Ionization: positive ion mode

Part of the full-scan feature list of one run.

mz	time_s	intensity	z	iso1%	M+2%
537.049	250	1.8e4	-	-	-
758.467	250	1.7e4	-	-	-
549.351	250	1.6e4	-	-	-
754.264	250	1.5e4	-	-	-
761.879	250	4.6e4	-	-	-
937.567	250	4.1e4	-	-	-
549.773	250	4.0e4	-	-	-
947.836	250	4.0e4	2	64	-
549.913	250	3.9e4	-	-	-
762.272	250	3.6e4	1	51	-
761.274	250	3.6e4	-	-	-
762.869	250	3.4e4	-	-	-
543.627	250	3.1e4	-	-	-
771.076	250	3.0e4	-	-	-
556.918	250	3.0e4	-	-	-
635.390	250	2.9e4	3	131	-
543.483	250	2.9e4	-	-	-
635.076	250	2.8e4	-	-	-
947.084	250	2.6e4	-	-	-
642.723	250	2.6e4	3	72	-
949.076	250	2.5e4	-	-	-
549.632	250	2.5e4	-	-	-
635.556	250	2.5e4	-	-	-
632.715	250	2.3e4	-	-	-
550.485	250	2.3e4	-	-	-
763.663	250	2.2e4	-	-	-
641.224	250	2.1e4	2	89	-
633.720	250	2.0e4	-	-	-
643.227	250	2.0e4	2	93	-
542.776	250	2.0e4	-	-	-
544.195	250	2.0e4	-	-	-
541.049	250	1.8e4	-	-	-
556.492	250	1.7e4	-	-	-
562.353	250	4.7e4	-	-	-
958.341	250	4.6e4	2	86	-
644.743	250	4.5e4	-	-	-
771.476	250	4.2e4	1	43	-
645.409	250	4.1e4	-	-	-
556.063	250	4.0e4	-	-	-
780.278	250	4.0e4	1	40	-
770.683	250	3.9e4	-	-	-
642.232	250	3.9e4	-	-	-
556.206	250	3.9e4	-	-	-
780.079	250	3.8e4	1	46	-
555.926	250	3.6e4	-	-	-
562.207	250	3.4e4	-	-	-
556.776	250	3.3e4	-	-	-
556.350	250	3.1e4	-	-	-
771.676	250	3.0e4	-	-	-
770.080	250	2.9e4	-	-	-
555.500	250	2.9e4	-	-	-
561.933	250	2.8e4	-	-	-
649.404	250	2.7e4	3	102	-
555.356	250	2.6e4	-	-	-
958.090	250	2.5e4	2	178	-
553.771	250	2.4e4	-	-	-
778.886	250	2.2e4	-	-	-
549.071	250	2.2e4	-	-	-
770.884	250	2.1e4	-	-	-
648.726	250	2.0e4	-	-	-
569.782	250	2.0e4	-	-	-
553.626	250	1.9e4	-	-	-
557.057	250	1.8e4	-	-	-
549.209	250	1.7e4	-	-	-
552.923	250	1.7e4	-	-	-
555.784	250	1.5e4	-	-	-
779.088	251	4.6e4	-	-	-
652.083	251	4.5e4	-	-	-
787.893	251	4.2e4	-	-	-
969.350	251	4.2e4	2	79	-
969.600	251	4.1e4	-	-	-
788.096	251	4.0e4	-	-	-
652.744	251	4.0e4	3	190	-
660.086	251	4.0e4	-	-	-
561.789	251	3.8e4	-	-	-
788.888	251	3.7e4	1	38	-
568.932	251	3.7e4	-	-	-
980.361	251	3.7e4	2	76	-
653.902	251	3.6e4	3	93	-
562.636	251	3.3e4	-	-	-
561.645	251	3.3e4	-	-	-
779.489	251	3.2e4	-	-	-
780.480	251	3.1e4	-	-	-
563.061	251	3.1e4	-	-	-
656.744	251	3.0e4	-	-	-
574.223	251	2.9e4	-	-	-
656.909	251	2.9e4	-	-	-
649.583	251	2.8e4	-	-	-
970.587	251	2.8e4	2	69	-
569.352	251	2.8e4	-	-	-
563.207	251	2.7e4	-	-	-
788.294	251	2.7e4	-	-	-
560.062	251	2.6e4	-	-	-
779.881	251	2.6e4	1	60	-
642.402	251	2.5e4	2	76	-
788.686	251	2.4e4	-	-	-
562.916	251	2.4e4	-	-	-
568.220	251	2.4e4	-	-	-
559.921	251	2.4e4	-	-	-
664.092	251	2.3e4	-	-	-
569.636	251	2.1e4	-	-	-
772.267	251	2.1e4	-	-	-
787.689	251	2.1e4	-	-	-
563.770	251	2.1e4	-	-	-
969.101	251	2.0e4	1	98	96
569.207	251	2.0e4	-	-	-
654.730	251	1.9e4	-	-	-
565.784	251	1.8e4	-	-	-
562.081	251	1.8e4	-	-	-
779.692	251	1.7e4	-	-	-
650.065	251	1.7e4	-	-	-
657.575	251	1.7e4	-	-	-
559.211	251	1.6e4	-	-	-
568.640	251	4.4e4	-	-	-
980.606	251	3.9e4	1	65	-
568.083	251	3.9e4	-	-	-
567.936	251	3.8e4	-	-	-
796.900	251	3.8e4	-	-	-
796.700	251	3.5e4	-	-	-
991.363	251	3.5e4	2	69	-
980.351	251	3.5e4	2	81	-
575.785	251	3.4e4	-	-	-
574.788	251	3.2e4	-	-	-
789.086	251	3.1e4	-	-	-
659.417	251	2.8e4	-	-	-
666.754	251	2.7e4	-	-	-
653.581	251	2.7e4	-	-	-
661.404	251	2.7e4	-	-	-
569.492	251	2.6e4	-	-	-
664.249	251	2.4e4	-	-	-
789.284	251	2.4e4	-	-	-
575.501	251	2.4e4	-	-	-
567.791	251	2.3e4	-	-	-
571.789	251	2.3e4	-	-	-
657.736	251	2.2e4	-	-	-
798.085	251	2.2e4	-	-	-
574.510	251	2.1e4	-	-	-
668.412	251	1.9e4	3	142	-
796.494	251	1.8e4	-	-	-
574.081	251	1.8e4	-	-	-
789.484	251	1.8e4	-	-	-
982.097	251	1.7e4	-	-	-
574.654	251	1.7e4	-	-	-
981.111	251	1.7e4	-	-	-
664.739	251	1.6e4	2	86	-
797.300	251	1.5e4	-	-	-
663.240	251	1.5e4	-	-	-
674.259	251	4.6e4	3	82	-
674.425	251	4.6e4	2	54	-
675.253	251	4.2e4	2	45	-
581.220	251	4.1e4	-	-	-
675.085	251	3.9e4	3	64	-
574.368	251	3.5e4	-	-	-
805.705	251	3.3e4	-	-	-
668.085	251	3.3e4	-	-	-
797.693	251	3.3e4	-	-	-
580.656	251	3.0e4	-	-	-
575.216	251	3.0e4	-	-	-
805.502	251	2.9e4	-	-	-
797.096	251	2.9e4	-	-	-
575.638	251	2.8e4	-	-	-
581.505	251	2.8e4	-	-	-
581.931	251	2.8e4	-	-	-
667.420	251	2.6e4	-	-	-
580.799	251	2.6e4	-	-	-
568.503	251	2.6e4	-	-	-
797.892	251	2.6e4	1	55	-
806.495	251	2.5e4	-	-	-
581.650	251	2.3e4	-	-	-
805.906	251	2.3e4	-	-	-
575.927	251	2.3e4	-	-	-
797.492	251	2.1e4	-	-	-
587.368	251	2.1e4	-	-	-
572.638	251	2.0e4	-	-	-
992.354	251	1.9e4	2	115	-
571.933	251	1.8e4	-	-	-
572.783	251	1.7e4	-	-	-
806.896	251	1.7e4	-	-	-
671.591	251	1.6e4	-	-	-
991.109	251	1.6e4	2	186	-
582.216	251	1.6e4	-	-	-
578.086	251	1.6e4	-	-	-
678.921	251	1.6e4	-	-	-
675.585	251	1.5e4	3	119	-
588.082	251	1.4e4	-	-	-
578.633	251	1.4e4	-	-	-
686.261	251	1.4e4	-	-	-
585.076	251	1.3e4	-	-	-
578.223	251	1.2e4	-	-	-
681.766	252	4.0e4	-	-	-
587.654	252	3.7e4	-	-	-
587.510	252	3.6e4	-	-	-
586.945	252	3.5e4	-	-	-
681.600	252	3.5e4	3	72	-
682.588	252	3.2e4	1	40	-
586.802	252	3.1e4	-	-	-
682.757	252	2.9e4	-	-	-
689.759	252	2.8e4	3	67	-
688.937	252	2.7e4	3	95	-
580.515	252	2.6e4	-	-	-
587.094	252	2.5e4	-	-	-
588.220	252	2.3e4	-	-	-
582.076	252	2.3e4	-	-	-
581.791	252	2.2e4	-	-	-
814.509	252	2.2e4	-	-	-
674.760	252	2.2e4	-	-	-
588.363	252	2.1e4	-	-	-
580.942	252	2.0e4	-	-	-
674.096	252	2.0e4	-	-	-
814.708	252	1.9e4	-	-	-
592.950	252	1.9e4	-	-	-
678.754	252	1.6e4	-	-	-
590.801	252	1.6e4	-	-	-
805.298	252	1.4e4	-	-	-
688.767	252	1.4e4	-	-	-
671.415	252	1.3e4	3	115	-
582.637	252	1.3e4	-	-	-
672.244	252	1.3e4	-	-	-
668.911	252	1.3e4	-	-	-
588.792	252	1.3e4	-	-	-
582.358	252	1.3e4	-	-	-
682.925	252	1.3e4	-	-	-
593.801	252	3.6e4	-	-	-
689.105	252	3.2e4	2	62	-
587.800	252	3.0e4	-	-	-
593.943	252	3.0e4	-	-	-
593.094	252	2.8e4	-	-	-
594.087	252	2.5e4	-	-	-
697.266	252	2.4e4	-	-	-
593.235	252	2.3e4	-	-	-
599.380	252	2.2e4	-	-	-
814.308	252	2.2e4	-	-	-
593.658	252	2.2e4	-	-	-
823.314	252	2.2e4	-	-	-
815.299	252	2.1e4	-	-	-
594.510	252	2.1e4	-	-	-
600.803	252	2.1e4	-	-	-
587.941	252	2.0e4	-	-	-
815.502	252	1.9e4	-	-	-
594.797	252	1.9e4	-	-	-
600.943	252	1.8e4	-	-	-
682.100	252	1.8e4	-	-	-
683.421	252	1.7e4	-	-	-
823.113	252	1.7e4	-	-	-
824.105	252	1.7e4	-	-	-
823.516	252	1.5e4	-	-	-
824.504	252	1.5e4	-	-	-
590.946	252	1.4e4	-	-	-
600.516	252	1.4e4	-	-	-
584.514	252	1.3e4	-	-	-
586.655	252	1.3e4	-	-	-
689.434	252	1.2e4	-	-	-
590.655	252	1.2e4	-	-	-
831.915	252	1.2e4	-	-	-
823.908	252	1.1e4	-	-	-
696.113	252	1.0e4	-	-	-
833.308	252	1.0e4	-	-	-
693.431	252	9.9e3	3	94	-
823.718	252	9.8e3	-	-	-
600.089	252	2.9e4	-	-	-
696.438	252	2.7e4	2	52	-
600.232	252	2.6e4	-	-	-
599.524	252	2.4e4	-	-	-
600.375	252	2.3e4	-	-	-
696.273	252	2.3e4	3	99	-
599.950	252	2.3e4	-	-	-
605.957	252	2.0e4	-	-	-
599.669	252	1.9e4	-	-	-
824.304	252	1.8e4	-	-	-
696.774	252	1.6e4	3	146	-
832.118	252	1.6e4	-	-	-
704.436	252	1.5e4	3	105	-
833.111	252	1.5e4	-	-	-
681.428	252	1.4e4	-	-	-
606.807	252	1.3e4	-	-	-
832.320	252	1.3e4	-	-	-
606.948	252	1.3e4	-	-	-
606.242	252	1.3e4	-	-	-
841.123	252	1.3e4	-	-	-
840.722	252	1.2e4	1	86	-
596.949	252	1.2e4	-	-	-
597.798	252	1.2e4	-	-	-
601.084	252	1.1e4	-	-	-
849.527	252	9.8e3	-	-	-
601.648	252	9.5e3	-	-	-
597.950	252	9.3e3	-	-	-
605.812	253	2.3e4	-	-	-
606.664	253	2.2e4	-	-	-
703.778	253	2.2e4	-	-	-
612.667	253	2.0e4	-	-	-
605.669	253	2.0e4	-	-	-
611.960	253	1.9e4	-	-	-
612.952	253	1.7e4	-	-	-
711.940	253	1.6e4	-	-	-
618.962	253	1.5e4	-	-	-
599.809	253	1.5e4	-	-	-
711.771	253	1.4e4	3	72	-
607.231	253	1.4e4	-	-	-
703.943	253	1.4e4	3	98	-
607.087	253	1.4e4	-	-	-
832.912	253	1.3e4	-	-	-
711.115	253	1.2e4	-	-	-
606.106	253	1.2e4	-	-	-
705.263	253	1.2e4	3	70	-
849.729	253	1.1e4	-	-	-
613.661	253	1.1e4	-	-	-
618.816	253	1.0e4	-	-	-
609.806	253	9.8e3	-	-	-
603.799	253	9.6e3	-	-	-
850.717	253	9.4e3	-	-	-
613.517	253	9.2e3	-	-	-
712.275	253	7.6e3	3	96	-
612.810	253	2.2e4	-	-	-
612.100	253	1.7e4	-	-	-
618.392	253	1.4e4	1	57	-
612.527	253	1.2e4	-	-	-
710.946	253	1.2e4	3	100	-
718.626	253	1.1e4	-	-	-
471.183	253	1.1e4	-	-	-
613.377	253	1.1e4	-	-	-
619.810	253	1.1e4	-	-	-
625.389	253	1.0e4	-	-	-
858.530	253	9.7e3	-	-	-
619.669	253	9.0e3	-	-	-
624.970	253	8.4e3	-	-	-
624.539	253	8.4e3	-	-	-
712.771	253	8.1e3	-	-	-
618.677	253	7.5e3	-	-	-
858.733	253	6.0e3	-	-	-
619.100	253	1.2e4	-	-	-
624.683	253	1.1e4	-	-	-
718.451	253	1.1e4	2	71	-
624.830	253	9.7e3	-	-	-
631.679	253	9.7e3	-	-	-
618.248	253	9.6e3	-	-	-
619.244	253	9.5e3	-	-	-
725.789	253	9.1e3	-	-	-
630.974	253	8.7e3	-	-	-
625.534	253	8.6e3	-	-	-
719.112	253	8.5e3	3	86	-
625.248	253	8.5e3	-	-	-
630.829	253	7.6e3	-	-	-
631.825	253	7.6e3	-	-	-
615.960	253	7.5e3	-	-	-
625.956	253	7.5e3	-	-	-
726.281	253	6.9e3	3	88	-
631.119	253	6.7e3	-	-	-
625.108	253	6.6e3	-	-	-
625.816	253	6.5e3	-	-	-
625.675	253	5.8e3	-	-	-
631.967	253	5.2e3	-	-	-
868.135	253	4.8e3	-	-	-
732.961	253	4.8e3	-	-	-
867.134	253	4.6e3	-	-	-
266.174	254	1.2e4	-	-	-
226.178	254	1.2e4	-	-	-
631.539	254	9.0e3	-	-	-
867.339	254	8.0e3	-	-	-
733.134	254	6.8e3	-	-	-
637.968	254	6.3e3	-	-	-
741.291	254	4.1e3	-	-	-
643.550	254	4.1e3	-	-	-
643.693	254	3.7e3	-	-	-
272.933	255	8.5e3	-	-	-
307.181	255	6.7e3	-	-	-
851.702	256	1.4e4	-	-	-
851.869	256	1.2e4	-	-	-
314.136	256	4.8e3	-	-	-
837.187	256	3.8e3	-	-	-
929.217	256	1.5e4	-	-	-
786.343	256	7.5e3	-	-	-
480.144	256	4.5e3	-	-	-
481.141	256	2.7e4	1	18	8
929.401	256	8.5e3	-	-	-
439.164	257	5.0e3	-	-	-
852.123	257	4.8e3	-	-	-
479.142	257	2.6e4	-	-	-
290.075	257	8.1e3	-	-	-
202.216	258	7.8e3	-	-	-
292.073	258	3.8e3	-	-	-
262.113	259	6.5e3	-	-	-
257.975	259	5.3e3	-	-	-
245.135	259	3.7e3	-	-	-
257.979	260	5.5e3	-	-	-
199.183	261	1.1e4	-	-	-
262.239	261	6.0e3	-	-	-
852.037	262	3.7e3	-	-	-
160.987	262	8.6e3	-	-	-
282.903	263	3.9e3	-	-	-
245.138	264	7.5e3	-	-	-
163.074	264	4.0e3	-	-	-
246.151	264	2.4e4	1	13	-
231.910	264	5.8e3	-	-	-
141.958	265	5.2e3	-	-	-
185.022	265	4.7e3	-	-	-
272.933	266	9.0e3	-	-	-
143.996	267	4.5e4	-	-	-
239.966	268	9.8e3	-	-	-
113.963	268	1.2e4	-	-	-
282.903	268	3.8e3	-	-	-
